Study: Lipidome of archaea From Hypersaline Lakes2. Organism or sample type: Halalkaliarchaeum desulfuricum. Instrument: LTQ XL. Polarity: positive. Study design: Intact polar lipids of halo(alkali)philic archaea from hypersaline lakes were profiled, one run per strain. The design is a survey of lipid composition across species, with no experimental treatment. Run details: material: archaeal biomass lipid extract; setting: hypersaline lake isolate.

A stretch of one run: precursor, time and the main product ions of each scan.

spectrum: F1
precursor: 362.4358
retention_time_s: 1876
msms:
  133.092: 0.31
  133.981: 0.03
  155.174: 0.11
  199.230: 0.43
  200.211: 0.04
  221.268: 1.00
  243.183: 0.44
  265.278: 0.29
  318.374: 0.17
  319.787: 0.06
  340.187: 0.12
  340.872: 0.07

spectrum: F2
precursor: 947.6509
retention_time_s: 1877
msms:
  265.251: 0.46
  309.221: 0.46
  353.255: 0.51
  357.290: 1.00
  397.261: 0.33
  441.311: 0.44
  485.267: 0.28
  529.450: 0.23
  573.415: 0.17
  577.354: 0.16
  621.386: 0.13
  635.369: 0.14
  661.577: 0.17
  665.375: 0.15
  683.624: 0.14
  723.561: 0.76
  724.546: 0.20
  771.601: 0.13
  859.603: 0.31
  860.660: 0.15
  903.645: 0.73
  904.691: 0.20

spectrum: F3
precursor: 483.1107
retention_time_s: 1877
msms:
  133.128: 0.10
  177.178: 0.08
  199.145: 0.05
  221.244: 0.23
  243.207: 0.09
  265.158: 0.11
  273.740: 0.10
  295.769: 0.04
  309.301: 0.03
  313.384: 0.10
  319.748: 0.04
  342.008: 0.18
  357.276: 0.08
  362.419: 1.00
  370.792: 0.52
  385.968: 0.05
  439.082: 0.05
  459.340: 0.07
  460.839: 0.04
  474.534: 0.27

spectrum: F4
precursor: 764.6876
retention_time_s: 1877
msms:
  214.186: 0.12
  378.375: 0.03
  379.386: 0.03
  406.408: 0.04
  407.447: 0.06
  677.688: 0.11
  678.806: 0.05
  695.565: 0.17
  696.760: 0.08
  728.703: 0.08
  729.717: 0.14
  730.817: 0.06
  746.745: 0.89
  747.641: 1.00
  748.725: 0.34
  749.788: 0.06

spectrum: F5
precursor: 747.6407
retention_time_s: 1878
msms:
  675.700: 0.07
  676.593: 0.03
  677.693: 0.10
  678.746: 0.05
  702.748: 0.03
  728.870: 0.37
  729.800: 1.00
  730.706: 0.39
  731.733: 0.04

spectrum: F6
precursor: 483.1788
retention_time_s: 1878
msms:
  207.798: 0.07
  221.202: 0.14
  229.752: 0.13
  243.308: 0.09
  251.769: 0.10
  265.129: 0.08
  309.255: 0.03
  313.225: 0.07
  319.802: 0.04
  341.991: 0.13
  353.083: 0.03
  357.338: 0.08
  362.430: 1.00
  370.752: 0.39
  385.714: 0.04
  439.075: 0.04
  459.322: 0.07
  460.761: 0.06
  465.360: 0.07
  467.527: 0.08
  474.323: 0.21
  475.052: 0.07

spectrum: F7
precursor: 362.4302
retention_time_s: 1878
msms:
  89.112: 0.11
  133.146: 0.28
  177.087: 0.40
  178.017: 0.04
  195.030: 0.06
  221.254: 1.00
  239.100: 0.05
  243.243: 0.31
  244.302: 0.04
  265.207: 0.29
  318.361: 0.14
  340.301: 0.13
  341.031: 0.05

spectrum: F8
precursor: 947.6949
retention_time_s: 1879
msms:
  265.172: 0.39
  309.264: 0.56
  313.311: 0.69
  353.324: 0.53
  357.411: 1.00
  397.263: 0.78
  441.369: 0.44
  485.437: 0.49
  529.444: 0.30
  573.526: 0.41
  617.444: 0.30
  661.423: 0.26
  705.405: 0.17
  723.479: 0.83
  727.663: 0.26
  815.743: 0.23
  841.320: 0.20
  842.413: 0.16
  859.631: 0.71
  860.645: 0.17
  903.660: 0.68
  904.676: 0.34

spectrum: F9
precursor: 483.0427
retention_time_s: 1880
msms:
  133.129: 0.08
  177.200: 0.07
  199.253: 0.09
  221.223: 0.22
  243.219: 0.07
  251.773: 0.12
  265.230: 0.12
  273.859: 0.11
  313.352: 0.08
  319.986: 0.08
  341.979: 0.17
  357.241: 0.08
  362.448: 1.00
  363.444: 0.07
  364.073: 0.08
  370.969: 0.60
  371.876: 0.05
  385.765: 0.04
  439.083: 0.06
  459.347: 0.06
  460.754: 0.06
  474.447: 0.17

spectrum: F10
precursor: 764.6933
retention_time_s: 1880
msms:
  197.150: 0.05
  214.213: 0.15
  378.430: 0.04
  406.453: 0.06
  407.416: 0.05
  675.817: 0.04
  677.769: 0.10
  678.670: 0.04
  695.706: 0.18
  696.717: 0.08
  728.837: 0.09
  729.694: 0.13
  730.728: 0.05
  746.811: 0.95
  747.743: 1.00
  748.683: 0.36
  749.775: 0.04

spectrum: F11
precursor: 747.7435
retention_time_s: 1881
msms:
  675.694: 0.03
  676.914: 0.04
  677.713: 0.10
  678.676: 0.05
  702.832: 0.04
  728.761: 0.34
  729.697: 1.00
  730.678: 0.44
  731.803: 0.09

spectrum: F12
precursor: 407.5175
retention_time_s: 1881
msms:
  360.434: 1.00
  362.431: 0.04
